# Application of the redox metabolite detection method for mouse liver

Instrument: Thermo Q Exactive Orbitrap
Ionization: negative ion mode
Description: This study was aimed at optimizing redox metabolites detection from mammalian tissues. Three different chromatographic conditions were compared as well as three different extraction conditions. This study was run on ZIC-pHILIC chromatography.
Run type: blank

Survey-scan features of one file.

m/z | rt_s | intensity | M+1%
96.978 | 225 | 1.5e5 | -
157.124 | 227 | 1.3e6 | -
135.945 | 227 | 2.6e5 | -
177.092 | 227 | 1.3e5 | -
143.108 | 228 | 1.4e6 | -
89.025 | 228 | 5.2e5 | 4
96.978 | 230 | 1.2e5 | -
76.970 | 237 | 3.2e5 | -
233.155 | 237 | 2.6e5 | -
133.087 | 237 | 1.8e5 | -
73.030 | 237 | 1.3e5 | -
94.981 | 239 | 3.9e6 | -
121.030 | 239 | 5.5e5 | -
166.055 | 239 | 3.1e5 | -
91.022 | 240 | 8.0e5 | -
94.981 | 243 | 3.9e6 | -
96.978 | 243 | 1.4e5 | -
135.945 | 249 | 2.1e5 | -
89.025 | 251 | 4.6e5 | -
76.970 | 251 | 3.2e5 | -
394.967 | 252 | 1.9e5 | 18
93.035 | 254 | 2.1e5 | -
112.986 | 255 | 1.0e6 | -
76.970 | 255 | 3.2e5 | -
96.978 | 255 | 1.3e5 | -
94.981 | 258 | 3.9e6 | -
121.030 | 258 | 5.4e5 | -
117.020 | 258 | 3.6e5 | -
135.030 | 258 | 1.7e5 | -
161.009 | 258 | 1.6e5 | -
87.045 | 261 | 1.7e5 | -
94.981 | 263 | 3.9e6 | -
115.076 | 263 | 4.8e5 | -
135.971 | 266 | 8.9e5 | -
89.024 | 266 | 4.4e5 | -
91.022 | 267 | 7.4e5 | -
121.029 | 267 | 5.1e5 | -
96.978 | 269 | 1.5e5 | -
112.986 | 272 | 1.0e6 | -
95.980 | 275 | 2.4e5 | -
91.022 | 278 | 7.6e5 | -
76.970 | 278 | 3.4e5 | -
129.092 | 278 | 2.2e5 | -
101.061 | 279 | 2.4e5 | -
94.981 | 281 | 4.5e6 | -
121.029 | 281 | 5.1e5 | -
96.977 | 281 | 1.8e5 | -
89.024 | 282 | 4.1e5 | -
112.986 | 284 | 1.1e6 | -
227.202 | 284 | 7.3e5 | -
115.076 | 284 | 4.8e5 | -
143.108 | 293 | 1.2e6 | -
394.965 | 293 | 1.2e5 | 22
112.986 | 295 | 1.1e6 | -
76.970 | 295 | 3.7e5 | -
117.019 | 295 | 3.0e5 | -
96.977 | 295 | 1.5e5 | -
87.045 | 296 | 1.9e5 | -
158.127 | 296 | 1.3e5 | -
96.977 | 301 | 1.5e5 | -
95.980 | 304 | 2.4e5 | -
261.150 | 305 | 1.8e5 | -
94.981 | 308 | 4.2e6 | -
253.217 | 316 | 4.0e5 | -
91.022 | 317 | 8.0e5 | -
115.076 | 317 | 4.7e5 | -
76.970 | 317 | 3.4e5 | -
96.977 | 317 | 1.7e5 | -
166.054 | 319 | 3.2e5 | 7
135.971 | 323 | 9.1e5 | -
96.977 | 323 | 1.4e5 | -
76.970 | 329 | 3.3e5 | -
115.076 | 331 | 4.8e5 | -
96.977 | 331 | 1.3e5 | -
94.981 | 332 | 3.9e6 | -
89.024 | 335 | 4.6e5 | -
135.971 | 337 | 7.9e5 | 2
394.965 | 338 | 5.0e5 | -
143.108 | 340 | 1.2e6 | -
121.029 | 340 | 5.1e5 | -
76.970 | 340 | 3.3e5 | -
96.977 | 340 | 1.4e5 | -
91.022 | 343 | 7.0e5 | -
94.981 | 344 | 3.9e6 | -
115.076 | 349 | 4.6e5 | -
100.986 | 353 | 2.3e5 | -
96.977 | 353 | 1.5e5 | -
624.971 | 355 | 1.3e5 | -
96.977 | 359 | 1.1e5 | -
624.972 | 361 | 1.6e5 | -
94.981 | 362 | 3.6e6 | -
115.076 | 362 | 4.4e5 | -
116.929 | 362 | 4.1e5 | -
147.030 | 364 | 1.8e5 | -
524.975 | 368 | 2.6e5 | 9
624.971 | 368 | 1.4e5 | -
424.982 | 368 | 5.0e5 | -
514.284 | 368 | 3.2e5 | 32
496.274 | 368 | 1.4e5 | -
266.151 | 368 | 1.4e5 | -
